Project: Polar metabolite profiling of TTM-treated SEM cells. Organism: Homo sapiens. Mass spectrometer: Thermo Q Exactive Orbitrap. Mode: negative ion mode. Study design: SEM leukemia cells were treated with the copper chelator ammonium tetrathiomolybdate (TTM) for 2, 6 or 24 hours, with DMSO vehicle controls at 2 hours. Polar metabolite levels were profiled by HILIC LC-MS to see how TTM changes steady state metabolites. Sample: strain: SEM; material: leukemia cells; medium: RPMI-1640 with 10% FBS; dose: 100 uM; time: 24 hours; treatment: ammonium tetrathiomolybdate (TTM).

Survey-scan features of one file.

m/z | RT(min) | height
590.813 | 18.52 | 3.0e5
336.890 | 18.52 | 2.2e5
335.899 | 18.54 | 3.3e6
270.942 | 18.54 | 3.2e6
296.919 | 18.54 | 3.1e6
362.890 | 18.54 | 2.9e6
310.934 | 18.54 | 2.5e6
230.935 | 18.54 | 2.5e6
376.906 | 18.54 | 2.1e6
401.369 | 18.54 | 2.0e6
293.919 | 18.54 | 1.8e6
187.955 | 18.54 | 1.6e6
359.891 | 18.54 | 1.4e6
383.888 | 18.54 | 1.0e6
482.870 | 18.54 | 9.2e5
134.973 | 18.54 | 7.2e5
182.004 | 18.54 | 6.3e5
199.955 | 18.54 | 5.2e5
185.976 | 18.54 | 4.1e5
226.017 | 18.54 | 3.9e5
286.924 | 18.54 | 3.3e5
384.875 | 18.54 | 2.8e5
434.855 | 18.54 | 2.1e5
183.983 | 18.54 | 2.1e5
403.876 | 18.54 | 2.0e5
665.778 | 18.55 | 3.5e6
685.776 | 18.55 | 3.2e6
348.387 | 18.55 | 2.2e6
738.758 | 18.55 | 2.2e6
484.849 | 18.55 | 1.9e6
368.383 | 18.55 | 1.9e6
150.962 | 18.55 | 1.8e6
364.990 | 18.55 | 1.5e6
468.854 | 18.55 | 1.4e6
228.922 | 18.55 | 1.2e6
253.926 | 18.55 | 1.2e6
269.927 | 18.55 | 1.2e6
489.852 | 18.55 | 1.2e6
555.825 | 18.55 | 9.7e5
719.263 | 18.55 | 6.0e5
168.961 | 18.55 | 5.0e5
950.687 | 18.55 | 4.7e5
102.990 | 18.55 | 4.6e5
772.247 | 18.55 | 4.5e5
257.981 | 18.55 | 4.5e5
228.916 | 18.55 | 4.2e5
122.972 | 18.55 | 4.0e5
866.719 | 18.55 | 3.7e5
288.917 | 18.55 | 3.5e5
100.989 | 18.55 | 3.5e5
268.909 | 18.55 | 3.3e5
318.951 | 18.55 | 2.8e5
860.383 | 18.55 | 2.7e5
366.970 | 18.55 | 2.3e5
314.899 | 18.57 | 2.9e6
579.810 | 18.57 | 1.9e6
908.709 | 18.57 | 1.6e6
844.724 | 18.57 | 1.3e6
897.706 | 18.57 | 1.2e6
877.710 | 18.57 | 1.1e6
802.742 | 18.57 | 9.0e5
167.960 | 18.57 | 7.7e5
838.058 | 18.57 | 6.2e5
686.278 | 18.57 | 5.5e5
244.962 | 18.57 | 5.1e5
356.903 | 18.57 | 5.1e5
522.862 | 18.57 | 4.5e5
754.084 | 18.57 | 4.0e5
683.441 | 18.57 | 3.6e5
91.639 | 18.57 | 3.5e5
191.950 | 18.57 | 3.1e5
838.727 | 18.57 | 2.6e5
286.890 | 18.57 | 2.6e5
79.865 | 18.57 | 2.4e5
652.789 | 18.59 | 3.3e6
309.950 | 18.59 | 2.9e6
336.900 | 18.59 | 2.0e6
124.001 | 18.59 | 1.7e6
791.741 | 18.59 | 1.6e6
526.827 | 18.59 | 1.1e6
864.720 | 18.59 | 7.9e5
560.316 | 18.59 | 7.5e5
613.299 | 18.59 | 7.4e5
381.879 | 18.59 | 5.4e5
970.683 | 18.59 | 4.9e5
100.001 | 18.59 | 4.5e5
580.311 | 18.59 | 3.8e5
138.014 | 18.59 | 2.7e5
271.937 | 18.59 | 2.7e5
335.397 | 18.59 | 2.6e5
271.945 | 18.59 | 2.4e5
632.793 | 18.61 | 3.0e6
203.986 | 18.61 | 2.8e6
771.745 | 18.61 | 2.5e6
402.883 | 18.61 | 1.7e6
449.860 | 18.61 | 1.5e6
480.852 | 18.61 | 1.1e6
399.883 | 18.61 | 1.1e6
270.928 | 18.61 | 8.2e5
375.922 | 18.61 | 6.7e5
243.978 | 18.61 | 6.3e5
124.971 | 18.61 | 5.8e5
82.975 | 18.61 | 5.2e5
400.846 | 18.61 | 5.0e5
739.760 | 18.61 | 4.9e5
789.405 | 18.61 | 4.8e5
481.886 | 18.61 | 4.3e5
305.919 | 18.61 | 3.7e5
278.927 | 18.61 | 3.6e5
845.226 | 18.61 | 3.3e5
225.968 | 18.61 | 2.8e5
505.847 | 18.61 | 2.5e5
273.924 | 18.61 | 2.4e5
172.963 | 18.61 | 2.3e5
91.637 | 18.61 | 2.3e5
690.276 | 18.61 | 2.2e5
454.350 | 18.61 | 2.2e5
222.926 | 18.61 | 2.1e5
79.864 | 18.61 | 2.0e5
983.672 | 18.63 | 4.6e5
633.294 | 18.63 | 3.9e5
147.962 | 18.63 | 3.7e5
200.957 | 18.63 | 2.4e5
372.893 | 18.63 | 2.3e5
388.887 | 18.63 | 2.2e5
188.956 | 18.63 | 2.2e5
84.990 | 18.65 | 8.1e5
408.883 | 18.65 | 4.0e5
96.977 | 18.65 | 3.9e5
99.009 | 18.65 | 3.0e5
123.998 | 18.67 | 6.8e5
101.989 | 18.67 | 4.7e5
188.948 | 18.67 | 3.3e5
335.016 | 18.67 | 2.9e5
873.380 | 18.69 | 4.6e5
229.976 | 18.69 | 2.0e5
100.981 | 18.75 | 2.0e5
122.963 | 18.77 | 2.5e5
109.040 | 18.80 | 8.2e5
99.020 | 18.80 | 2.1e5
122.972 | 18.84 | 2.0e5
106.041 | 18.90 | 1.1e6
852.713 | 18.90 | 1.9e5
620.784 | 18.92 | 3.9e5
693.764 | 18.92 | 2.6e5
746.745 | 18.92 | 2.5e5
779.732 | 18.92 | 2.2e5
587.797 | 18.92 | 2.0e5
640.780 | 18.94 | 3.2e5
946.667 | 18.94 | 3.1e5
726.749 | 18.94 | 2.5e5
567.801 | 18.94 | 2.4e5
355.872 | 18.96 | 5.6e5
673.768 | 18.96 | 3.4e5
648.767 | 18.96 | 2.1e5
522.805 | 18.98 | 7.7e5
840.702 | 18.98 | 5.4e5
701.750 | 18.98 | 2.3e5
350.870 | 19.00 | 3.6e6
140.978 | 19.00 | 2.8e6
456.834 | 19.00 | 1.3e6
139.975 | 19.00 | 1.2e6
408.854 | 19.00 | 7.5e5
375.868 | 19.00 | 4.9e5
562.799 | 19.00 | 4.1e5
734.736 | 19.00 | 3.8e5
272.900 | 19.00 | 2.0e5
628.771 | 19.02 | 5.8e5
312.874 | 19.02 | 2.8e5
681.754 | 19.02 | 2.4e5
416.841 | 19.04 | 2.8e6
293.898 | 19.04 | 3.1e5
284.898 | 19.06 | 4.7e5
109.040 | 19.06 | 4.6e5
856.676 | 19.06 | 2.7e5
352.867 | 19.06 | 2.3e5
603.771 | 19.06 | 1.9e5
200.941 | 19.09 | 5.9e5
288.895 | 19.09 | 3.0e5
182.931 | 19.11 | 2.7e6
260.879 | 19.11 | 1.7e6
246.903 | 19.11 | 5.4e5
180.932 | 19.11 | 3.6e5
222.885 | 19.11 | 2.9e5
382.818 | 19.11 | 2.6e5
262.877 | 19.11 | 2.4e5
140.939 | 19.11 | 2.4e5
636.758 | 19.11 | 2.2e5
206.928 | 19.11 | 2.0e5
138.941 | 19.13 | 3.1e6
220.887 | 19.13 | 2.0e6
139.975 | 19.13 | 1.9e6
326.851 | 19.13 | 1.5e6
72.970 | 19.13 | 6.9e5
156.952 | 19.13 | 3.7e5
118.957 | 19.13 | 3.7e5
161.957 | 19.13 | 2.5e5
187.934 | 19.13 | 2.4e5
198.905 | 19.13 | 2.4e5
328.849 | 19.13 | 2.2e5
